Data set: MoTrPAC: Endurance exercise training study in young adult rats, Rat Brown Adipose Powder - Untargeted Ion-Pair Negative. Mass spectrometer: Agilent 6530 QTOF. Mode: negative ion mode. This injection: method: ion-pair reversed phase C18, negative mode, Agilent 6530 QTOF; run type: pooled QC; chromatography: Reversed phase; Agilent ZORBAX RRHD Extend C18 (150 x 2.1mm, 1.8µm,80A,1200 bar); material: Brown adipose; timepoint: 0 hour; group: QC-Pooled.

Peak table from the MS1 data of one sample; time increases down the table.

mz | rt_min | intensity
381.010 | 12.15 | 4.6e3
383.985 | 12.15 | 3.2e3
374.994 | 12.15 | 3.2e3
217.003 | 12.16 | 7.7e3
836.150 | 12.16 | 3.4e3
814.753 | 12.16 | 3.0e3
377.967 | 12.16 | 2.8e3
301.981 | 12.16 | 2.8e3
457.001 | 12.16 | 2.4e3
395.882 | 12.18 | 7.0e3
310.905 | 12.18 | 6.0e3
480.860 | 12.18 | 3.8e3
559.820 | 12.18 | 3.4e3
644.798 | 12.18 | 3.1e3
729.775 | 12.18 | 3.1e3
984.707 | 12.18 | 2.7e3
474.843 | 12.18 | 2.3e3
565.838 | 12.21 | 4.9e3
389.241 | 12.23 | 3.7e3
119.036 | 12.25 | 2.2e3
650.814 | 12.30 | 4.5e3
430.329 | 12.30 | 3.6e3
820.769 | 12.31 | 3.6e3
990.724 | 12.31 | 2.6e3
210.151 | 12.36 | 3.9e3
905.745 | 12.36 | 3.3e3
343.261 | 12.36 | 2.2e3
735.792 | 12.38 | 4.4e3
408.055 | 12.38 | 3.5e3
311.122 | 12.38 | 2.2e3
249.032 | 12.40 | 4.4e3
431.227 | 12.43 | 2.0e3
405.016 | 12.45 | 2.1e3
850.164 | 12.46 | 6.3e3
1009.103 | 12.46 | 3.4e3
748.154 | 12.46 | 2.2e3
918.109 | 12.46 | 2.1e3
924.124 | 12.48 | 3.5e3
1094.080 | 12.48 | 2.5e3
839.149 | 12.48 | 2.2e3
309.001 | 12.50 | 2.4e3
545.028 | 12.56 | 2.5e3
423.015 | 12.56 | 2.0e3
481.018 | 12.58 | 2.4e3
230.986 | 12.58 | 2.2e3
1160.679 | 12.58 | 2.1e3
495.030 | 12.60 | 2.5e3
463.023 | 12.60 | 2.3e3
559.038 | 12.60 | 2.1e3
447.022 | 12.61 | 2.3e3
599.261 | 12.65 | 4.0e3
597.247 | 12.65 | 3.2e3
760.477 | 12.65 | 3.2e3
484.376 | 12.66 | 3.6e3
454.051 | 12.66 | 2.8e3
527.033 | 12.68 | 2.4e3
523.034 | 12.68 | 2.2e3
537.033 | 12.68 | 2.1e3
477.027 | 12.68 | 2.1e3
294.138 | 12.70 | 2.7e3
475.021 | 12.70 | 2.7e3
451.025 | 12.70 | 2.3e3
533.024 | 12.70 | 2.3e3
483.026 | 12.70 | 2.1e3
463.017 | 12.73 | 2.2e3
625.024 | 12.73 | 2.1e3
569.035 | 12.75 | 2.2e3
509.033 | 12.75 | 2.2e3
493.024 | 12.75 | 2.0e3
405.017 | 12.76 | 2.4e3
479.029 | 12.78 | 2.4e3
493.036 | 12.78 | 2.3e3
567.033 | 12.78 | 2.1e3
864.180 | 12.83 | 4.4e3
491.026 | 12.83 | 2.4e3
431.287 | 12.83 | 2.2e3
565.035 | 12.83 | 2.2e3
445.188 | 12.85 | 1.1e4
437.019 | 12.85 | 3.2e3
481.023 | 12.85 | 2.7e3
443.017 | 12.85 | 2.3e3
673.045 | 12.85 | 2.1e3
455.016 | 12.86 | 3.3e3
541.037 | 12.86 | 3.1e3
611.038 | 12.86 | 2.7e3
453.020 | 12.86 | 2.7e3
497.029 | 12.86 | 2.6e3
463.025 | 12.88 | 2.5e3
535.022 | 12.88 | 2.4e3
619.044 | 12.88 | 2.3e3
403.011 | 12.88 | 2.1e3
501.025 | 12.90 | 3.7e3
511.019 | 12.90 | 3.0e3
493.029 | 12.90 | 2.5e3
637.042 | 12.90 | 2.4e3
467.016 | 12.91 | 3.0e3
459.020 | 12.91 | 2.2e3
461.015 | 12.91 | 2.1e3
409.007 | 12.91 | 2.0e3
633.032 | 12.93 | 2.8e3
435.013 | 12.93 | 2.7e3
521.023 | 12.93 | 2.7e3
663.033 | 12.93 | 2.3e3
685.042 | 12.93 | 2.2e3
359.000 | 12.93 | 2.1e3
615.035 | 12.95 | 3.0e3
1075.702 | 12.95 | 2.4e3
523.026 | 12.95 | 2.2e3
516.024 | 12.95 | 2.1e3
445.014 | 12.98 | 2.4e3
401.006 | 13.00 | 2.8e3
479.022 | 13.00 | 2.5e3
440.226 | 13.00 | 2.4e3
421.011 | 13.00 | 2.3e3
598.042 | 13.00 | 2.1e3
558.328 | 13.01 | 6.0e3
423.010 | 13.01 | 3.8e3
469.026 | 13.01 | 3.8e3
513.026 | 13.01 | 3.4e3
557.031 | 13.01 | 3.3e3
699.035 | 13.01 | 3.1e3
428.276 | 13.01 | 3.0e3
535.028 | 13.01 | 2.8e3
757.042 | 13.01 | 2.4e3
461.022 | 13.01 | 2.3e3
387.016 | 13.01 | 2.3e3
1023.117 | 13.01 | 2.2e3
383.013 | 13.01 | 2.1e3
614.035 | 13.01 | 2.0e3
443.012 | 13.03 | 2.1e3
813.033 | 13.03 | 2.1e3
605.035 | 13.05 | 3.6e3
809.036 | 13.05 | 2.8e3
709.032 | 13.06 | 4.0e3
575.030 | 13.06 | 3.7e3
473.017 | 13.06 | 3.4e3
477.021 | 13.06 | 3.1e3
343.260 | 13.06 | 2.9e3
819.036 | 13.06 | 2.2e3
433.016 | 13.06 | 2.1e3
499.021 | 13.08 | 3.7e3
527.029 | 13.08 | 3.2e3
471.014 | 13.08 | 2.9e3
626.042 | 13.08 | 2.3e3
143.108 | 13.10 | 5.7e3
611.027 | 13.10 | 3.4e3
493.019 | 13.10 | 3.2e3
332.183 | 13.10 | 3.1e3
391.004 | 13.10 | 2.6e3
532.024 | 13.10 | 2.2e3
385.271 | 13.11 | 5.2e3
487.019 | 13.11 | 4.5e3
547.029 | 13.11 | 4.2e3
483.012 | 13.11 | 4.0e3
401.339 | 13.11 | 3.6e3
751.048 | 13.11 | 3.1e3
475.015 | 13.11 | 2.9e3
592.032 | 13.11 | 2.1e3
251.096 | 13.13 | 9.7e3
565.029 | 13.13 | 4.2e3
465.014 | 13.13 | 3.9e3
539.025 | 13.13 | 3.0e3
739.044 | 13.13 | 2.8e3
815.039 | 13.13 | 2.7e3
451.017 | 13.13 | 2.7e3
413.006 | 13.13 | 2.5e3
578.042 | 13.13 | 2.2e3
473.009 | 13.15 | 3.8e3
529.025 | 13.15 | 3.7e3
705.041 | 13.15 | 3.6e3
541.025 | 13.15 | 3.6e3
517.018 | 13.15 | 3.5e3
497.022 | 13.15 | 3.4e3
747.038 | 13.15 | 3.3e3
479.013 | 13.15 | 2.6e3
564.025 | 13.15 | 2.1e3
519.022 | 13.16 | 4.7e3
375.179 | 13.16 | 3.5e3
481.013 | 13.16 | 2.9e3
378.153 | 13.18 | 4.6e3
469.016 | 13.18 | 3.2e3
792.042 | 13.18 | 2.2e3
623.035 | 13.20 | 3.7e3
495.021 | 13.20 | 2.9e3
441.007 | 13.20 | 2.6e3
377.004 | 13.20 | 2.1e3
684.044 | 13.20 | 2.1e3
589.030 | 13.21 | 4.0e3
538.019 | 13.21 | 2.3e3
899.059 | 13.21 | 2.2e3
501.016 | 13.23 | 3.2e3
885.047 | 13.23 | 2.3e3
551.025 | 13.25 | 5.0e3
565.024 | 13.25 | 4.5e3
743.035 | 13.25 | 4.1e3
667.039 | 13.25 | 4.1e3
699.041 | 13.25 | 3.7e3
637.037 | 13.25 | 3.6e3
569.025 | 13.26 | 6.6e3
555.021 | 13.26 | 4.3e3
